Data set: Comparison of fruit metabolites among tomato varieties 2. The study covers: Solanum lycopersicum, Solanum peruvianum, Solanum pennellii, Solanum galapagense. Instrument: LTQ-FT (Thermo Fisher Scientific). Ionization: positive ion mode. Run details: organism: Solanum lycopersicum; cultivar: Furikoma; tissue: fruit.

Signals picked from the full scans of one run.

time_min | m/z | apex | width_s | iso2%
25.58 | 811.435 | 7.5e3 | 59 | -
25.62 | 810.398 | 3.3e4 | 20 | -
25.62 | 324.207 | 1.2e4 | 71 | -
25.62 | 812.418 | 8.2e3 | 46 | -
25.66 | 811.384 | 6.3e3 | 20 | -
25.69 | 525.269 | 2.0e4 | 13 | -
25.69 | 239.212 | 1.5e4 | 35 | -
25.69 | 378.025 | 1.1e4 | 17 | -
25.69 | 379.042 | 7.1e3 | 52 | -
25.73 | 541.615 | 1.1e4 | 18 | -
25.73 | 612.289 | 6.6e3 | 13 | -
25.73 | 267.236 | 4.9e3 | 18 | -
25.73 | 609.311 | 4.7e3 | 15 | -
25.84 | 199.029 | 1.1e4 | 17 | -
25.84 | 546.278 | 9.6e3 | 30 | -
25.84 | 377.033 | 5.1e3 | 37 | -
25.87 | 541.264 | 2.4e4 | 13 | -
25.87 | 378.025 | 9.8e3 | 17 | -
25.91 | 308.000 | 1.3e4 | 38 | -
25.91 | 207.159 | 1.2e4 | 68 | -
25.91 | 1101.660 | 1.0e4 | 11 | -
25.91 | 811.376 | 5.8e3 | 17 | -
25.95 | 380.036 | 8.3e3 | 41 | -
26.02 | 469.353 | 2.3e4 | 45 | -
26.02 | 525.269 | 1.0e4 | 12 | -
26.06 | 541.616 | 1.1e4 | 28 | -
26.09 | 239.212 | 1.6e4 | 29 | -
26.09 | 289.070 | 1.3e4 | 8 | -
26.09 | 207.159 | 1.1e4 | 15 | -
26.12 | 539.622 | 9.9e3 | 21 | -
26.16 | 224.185 | 1.9e4 | 14 | -
26.23 | 376.028 | 1.2e4 | 10 | -
26.23 | 539.612 | 1.0e4 | 90 | -
26.23 | 359.746 | 9.4e3 | 14 | -
26.23 | 236.114 | 5.7e3 | 21 | -
26.26 | 378.024 | 8.8e3 | 26 | -
26.26 | 380.042 | 6.2e3 | 58 | -
26.29 | 249.206 | 2.9e4 | 59 | -
26.29 | 551.351 | 1.2e4 | 44 | -
26.29 | 541.274 | 7.4e3 | 28 | -
26.33 | 811.376 | 7.2e3 | 10 | -
26.36 | 266.232 | 3.5e4 | 82 | -
26.36 | 269.812 | 7.7e3 | 20 | -
26.36 | 1119.687 | 5.2e3 | 37 | -
26.36 | 224.012 | 5.1e3 | 25 | -
26.40 | 195.088 | 6.5e3 | 64 | -
26.43 | 239.212 | 1.4e4 | 14 | -
26.43 | 1120.726 | 7.9e3 | 29 | -
26.49 | 224.186 | 1.9e4 | 122 | -
26.49 | 143.118 | 1.1e4 | 37 | -
26.49 | 609.239 | 4.3e3 | 14 | -
26.53 | 198.185 | 1.6e4 | 58 | -
26.53 | 199.029 | 9.4e3 | 28 | -
26.53 | 1102.664 | 7.1e3 | 55 | -
26.56 | 1140.652 | 1.0e4 | 67 | -
26.56 | 612.207 | 7.2e3 | 49 | -
26.63 | 540.956 | 4.0e3 | 45 | -
26.67 | 308.000 | 1.6e4 | 37 | -
26.74 | 546.278 | 9.4e3 | 22 | -
26.74 | 551.853 | 6.3e3 | 16 | -
26.77 | 382.029 | 1.4e4 | 82 | -
26.77 | 378.025 | 1.1e4 | 31 | -
26.80 | 415.197 | 8.5e3 | 16 | -
26.80 | 380.042 | 6.4e3 | 84 | -
26.84 | 271.188 | 6.3e3 | 30 | -
26.84 | 834.405 | 5.7e3 | 16 | -
26.87 | 269.809 | 8.4e3 | 18 | -
26.90 | 841.327 | 2.9e4 | 8 | -
26.94 | 376.042 | 2.8e4 | 22 | -
26.94 | 1118.684 | 6.8e3 | 57 | -
26.97 | 540.603 | 1.1e4 | 25 | -
27.01 | 239.212 | 1.5e4 | 45 | -
27.01 | 198.185 | 1.4e4 | 18 | -
27.04 | 812.415 | 1.4e4 | 18 | -
27.04 | 1101.660 | 8.3e3 | 74 | -
27.07 | 359.748 | 1.0e4 | 59 | -
27.07 | 541.614 | 9.3e3 | 49 | -
27.11 | 810.397 | 3.6e4 | 14 | -
27.11 | 378.024 | 7.9e3 | 18 | -
27.18 | 610.273 | 3.3e4 | 662 | -
27.21 | 195.088 | 5.9e3 | 14 | -
27.21 | 810.446 | 5.8e3 | 55 | -
27.24 | 612.207 | 7.5e3 | 16 | -
27.24 | 541.274 | 6.9e3 | 27 | -
27.24 | 250.209 | 4.8e3 | 18 | -
27.28 | 359.752 | 9.6e3 | 29 | -
27.28 | 1120.726 | 9.0e3 | 76 | -
27.28 | 378.045 | 6.4e3 | 158 | -
27.28 | 609.309 | 4.1e3 | 20 | -
27.31 | 308.000 | 1.1e4 | 18 | -
27.35 | 376.043 | 2.9e4 | 12 | -
27.35 | 541.281 | 2.5e4 | 161 | -
27.35 | 309.997 | 1.6e4 | 82 | -
27.35 | 551.351 | 1.3e4 | 39 | -
27.35 | 198.185 | 1.2e4 | 24 | -
27.35 | 249.203 | 5.0e3 | 35 | -
27.38 | 266.232 | 3.2e4 | 74 | -
27.38 | 143.118 | 1.1e4 | 35 | -
27.38 | 380.036 | 9.0e3 | 41 | -
27.38 | 379.043 | 6.5e3 | 37 | -
27.45 | 546.278 | 7.2e3 | 43 | -
27.48 | 249.206 | 2.9e4 | 71 | -
27.48 | 271.188 | 7.5e3 | 45 | -
27.59 | 378.026 | 1.5e4 | 25 | -
27.62 | 236.114 | 5.6e3 | 21 | -
27.62 | 1123.640 | 5.2e3 | 12 | -
27.65 | 143.118 | 1.2e4 | 57 | -
27.65 | 269.810 | 8.5e3 | 47 | -
27.69 | 198.185 | 1.3e4 | 47 | -
27.69 | 376.027 | 1.0e4 | 23 | -
27.69 | 379.043 | 7.6e3 | 31 | -
27.72 | 382.029 | 1.2e4 | 14 | -
27.72 | 294.264 | 6.0e3 | 31 | -
27.76 | 143.101 | 5.8e3 | 21 | -
27.79 | 239.212 | 1.5e4 | 29 | -
27.82 | 1139.649 | 1.5e4 | 134 | -
27.82 | 539.623 | 1.2e4 | 47 | 85
27.82 | 610.210 | 9.5e3 | 21 | -
27.82 | 249.203 | 3.9e3 | 25 | -
27.82 | 236.174 | 3.6e3 | 17 | -
27.86 | 811.372 | 6.6e3 | 35 | -
27.86 | 610.302 | 4.2e3 | 21 | -
27.86 | 810.948 | 3.7e3 | 21 | -
27.89 | 1119.723 | 2.1e4 | 192 | -
27.89 | 239.212 | 1.2e4 | 37 | -
27.89 | 359.750 | 9.2e3 | 25 | -
27.93 | 539.614 | 9.4e3 | 29 | -
28.00 | 377.046 | 7.1e3 | 58 | -
28.07 | 1118.686 | 7.1e3 | 14 | -
28.10 | 541.281 | 2.4e4 | 20 | -
28.13 | 551.853 | 6.1e3 | 20 | -
28.17 | 1125.683 | 8.5e3 | 8 | -
28.17 | 546.278 | 7.9e3 | 25 | -
28.17 | 540.955 | 4.6e3 | 20 | -
28.21 | 376.042 | 2.6e4 | 12 | -
28.21 | 376.028 | 1.1e4 | 8 | -
28.21 | 311.995 | 5.0e3 | 8 | -
28.30 | 239.212 | 1.2e4 | 31 | -
28.30 | 273.069 | 1.1e4 | 5 | -
28.33 | 609.239 | 4.0e3 | 16 | -
28.36 | 382.029 | 1.2e4 | 39 | -
28.38 | 378.025 | 9.2e3 | 20 | -
28.38 | 199.029 | 7.1e3 | 72 | -
28.38 | 294.264 | 6.8e3 | 66 | -
28.41 | 266.232 | 3.2e4 | 53 | -
28.44 | 810.933 | 1.0e4 | 43 | -
28.44 | 810.448 | 4.5e3 | 14 | -
28.48 | 541.616 | 8.4e3 | 7 | -
28.54 | 1124.639 | 5.0e3 | 10 | -
28.61 | 143.118 | 1.1e4 | 33 | -
28.61 | 359.744 | 8.9e3 | 37 | -
28.65 | 207.159 | 1.2e4 | 29 | -
28.68 | 540.604 | 1.5e4 | 13 | -
28.68 | 546.278 | 8.8e3 | 53 | -
28.68 | 834.404 | 7.6e3 | 27 | -
28.68 | 215.849 | 6.3e3 | 17 | -
28.72 | 380.042 | 7.7e3 | 19 | -
28.75 | 249.206 | 3.0e4 | 24 | -
28.79 | 381.035 | 2.0e4 | 45 | -
28.79 | 271.188 | 6.3e3 | 19 | -
28.82 | 541.281 | 2.3e4 | 46 | -
28.82 | 308.000 | 1.4e4 | 138 | -
28.85 | 625.275 | 5.8e3 | 48 | -
28.85 | 810.341 | 3.5e3 | 12 | -
28.89 | 359.747 | 9.0e3 | 77 | -
28.92 | 612.208 | 7.3e3 | 33 | -
28.96 | 541.615 | 1.1e4 | 23 | -
28.96 | 415.198 | 7.2e3 | 11 | -
28.96 | 195.088 | 7.0e3 | 113 | -
28.96 | 380.042 | 4.6e3 | 23 | -
29.03 | 539.604 | 8.7e3 | 35 | -
29.06 | 539.622 | 1.3e4 | 43 | -
29.06 | 143.118 | 1.0e4 | 21 | -
29.06 | 834.908 | 5.7e3 | 19 | -
29.10 | 541.281 | 2.4e4 | 18 | -
29.10 | 236.177 | 5.5e3 | 21 | -
29.13 | 376.042 | 2.9e4 | 12 | -
29.13 | 382.029 | 1.4e4 | 45 | -
29.13 | 379.033 | 5.7e3 | 12 | -
29.13 | 1124.643 | 4.1e3 | 13 | -
29.17 | 244.191 | 2.9e4 | 8 | -
29.17 | 551.853 | 8.1e3 | 33 | -
29.23 | 377.045 | 5.8e3 | 33 | -
29.27 | 224.185 | 1.4e4 | 22 | -
29.27 | 207.159 | 1.2e4 | 41 | -
29.27 | 359.740 | 7.1e3 | 16 | -
29.30 | 810.373 | 1.3e4 | 91 | -
29.30 | 1102.664 | 6.2e3 | 60 | -
29.33 | 376.025 | 8.5e3 | 23 | -
29.33 | 810.948 | 5.8e3 | 20 | -
29.37 | 269.813 | 8.9e3 | 133 | -
29.40 | 198.185 | 1.3e4 | 35 | -
29.40 | 811.375 | 4.0e3 | 20 | -
29.44 | 376.042 | 3.1e4 | 8 | -
29.44 | 249.206 | 3.0e4 | 51 | -
29.47 | 382.029 | 1.3e4 | 22 | -
29.47 | 324.207 | 7.8e3 | 87 | -
29.47 | 271.188 | 7.5e3 | 18 | -
29.54 | 266.232 | 3.0e4 | 64 | -
29.54 | 143.118 | 1.1e4 | 20 | -
